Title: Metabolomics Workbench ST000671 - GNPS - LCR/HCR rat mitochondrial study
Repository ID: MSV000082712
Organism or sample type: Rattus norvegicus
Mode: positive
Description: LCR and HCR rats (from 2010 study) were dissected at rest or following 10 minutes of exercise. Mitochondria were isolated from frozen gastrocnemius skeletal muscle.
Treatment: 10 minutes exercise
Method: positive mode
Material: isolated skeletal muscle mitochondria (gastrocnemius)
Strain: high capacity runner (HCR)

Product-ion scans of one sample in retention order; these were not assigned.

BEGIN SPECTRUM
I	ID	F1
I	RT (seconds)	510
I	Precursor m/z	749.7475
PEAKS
749.7544; 100 / 631.6066; 24 / 385.2694; 22 / 184.0742; 16 / 102.1266; 15 / 432.3574; 13 / 100.1157; 10 / 365.2768; 9 / 651.5314; 8 / 651.5638; 8 /
650.6490; 8 / 632.6171; 8 / 632.6375; 8 / 101.1149; 6
END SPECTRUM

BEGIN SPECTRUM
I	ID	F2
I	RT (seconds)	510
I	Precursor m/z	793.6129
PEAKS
652.5291; 100 / 184.0666; 8 / 651.5365; 7 / 197.0809; 4 / 734.5942; 4 / 335.1981; 3
END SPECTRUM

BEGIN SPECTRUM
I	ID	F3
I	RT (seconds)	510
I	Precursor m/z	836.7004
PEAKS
836.6887; 100 / 651.5342; 88 / 184.0726; 20 / 716.4705; 10 / 715.4432; 3 / 749.5281; 3 / 780.5914; 2 / 776.5291; 2 / 777.5874; 2 / 385.2720; 2 /
827.9925; 2
END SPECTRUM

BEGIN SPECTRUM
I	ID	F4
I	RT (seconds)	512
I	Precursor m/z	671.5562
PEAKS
671.5526; 100 / 369.3359; 2
END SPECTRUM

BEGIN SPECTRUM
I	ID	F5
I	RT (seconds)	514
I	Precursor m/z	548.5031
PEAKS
548.5035; 100 / 475.4095; 95 / 419.3503; 43 / 475.4219; 41 / 149.0616; 27 / 167.0720; 24 / 531.3570; 23 / 531.4888; 23 / 219.1777; 15 / 475.4428; 13 /
205.1251; 11 / 107.0474; 10 / 88.1163; 9 / 531.2789; 9
END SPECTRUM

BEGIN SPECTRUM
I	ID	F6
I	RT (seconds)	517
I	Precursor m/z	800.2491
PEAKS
800.2477; 100 / 392.2909; 26 / 652.5458; 21 / 651.5446; 16 / 791.5219; 12 / 783.5952; 9 / 59.0631; 8 / 628.5464; 8 / 184.0665; 6 / 184.0771; 3 /
171.1103; 3 / 599.4885; 3 / 149.0229; 1
END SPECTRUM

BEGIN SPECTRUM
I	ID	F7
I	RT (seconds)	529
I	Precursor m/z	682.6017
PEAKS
682.6013; 100 / 577.5153; 32 / 409.3315; 27 / 665.4530; 21 / 381.3015; 14 / 664.6613; 10 / 383.3142; 7 / 521.4504; 6 / 665.4781; 5 / 552.3278; 4 /
383.3333; 4 / 465.3861; 4 / 264.2740; 3 / 553.3267; 1
END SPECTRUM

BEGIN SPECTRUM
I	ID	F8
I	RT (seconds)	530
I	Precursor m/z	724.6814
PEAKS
724.6826; 100 / 707.5087; 80 / 664.4595; 52 / 100.1108; 24 / 608.3892; 21 / 633.6597; 12 / 707.4700; 10 / 651.6533; 10 / 496.2758; 6 / 633.6224; 2 /
552.3245; 2 / 397.3788; 2 / 98.1005; 2
END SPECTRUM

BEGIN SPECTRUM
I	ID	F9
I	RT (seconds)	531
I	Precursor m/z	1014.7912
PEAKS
1014.7857; 100 / 635.5396; 8 / 607.5174; 3 / 604.5310; 2 / 310.3011; 1 / 219.1781; 1 / 88.1158; 1 / 310.3135; 1
END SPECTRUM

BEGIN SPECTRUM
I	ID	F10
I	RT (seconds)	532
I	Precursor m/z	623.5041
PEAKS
623.5098; 100 / 606.4102; 21 / 337.2686; 4
END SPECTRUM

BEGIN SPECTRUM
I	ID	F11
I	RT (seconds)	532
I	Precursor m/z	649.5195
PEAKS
649.5201; 100 / 632.6397; 11 / 631.5952; 11 / 264.2665; 8 / 361.3451; 7 / 530.4573; 6 / 562.4095; 4 / 67.0566; 3 / 161.1368; 2 / 147.1095; 1
END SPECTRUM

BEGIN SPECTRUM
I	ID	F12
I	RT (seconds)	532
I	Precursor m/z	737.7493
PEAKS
737.7469; 100 / 88.1118; 24 / 632.6323; 22 / 579.5326; 8 / 264.2656; 8 / 650.6346; 6 / 614.6335; 3 / 650.6623; 3 / 677.4933; 3 / 702.5801; 3 /
432.2802; 2 / 282.2755; 2 / 735.3840; 1 / 650.6754; 1
END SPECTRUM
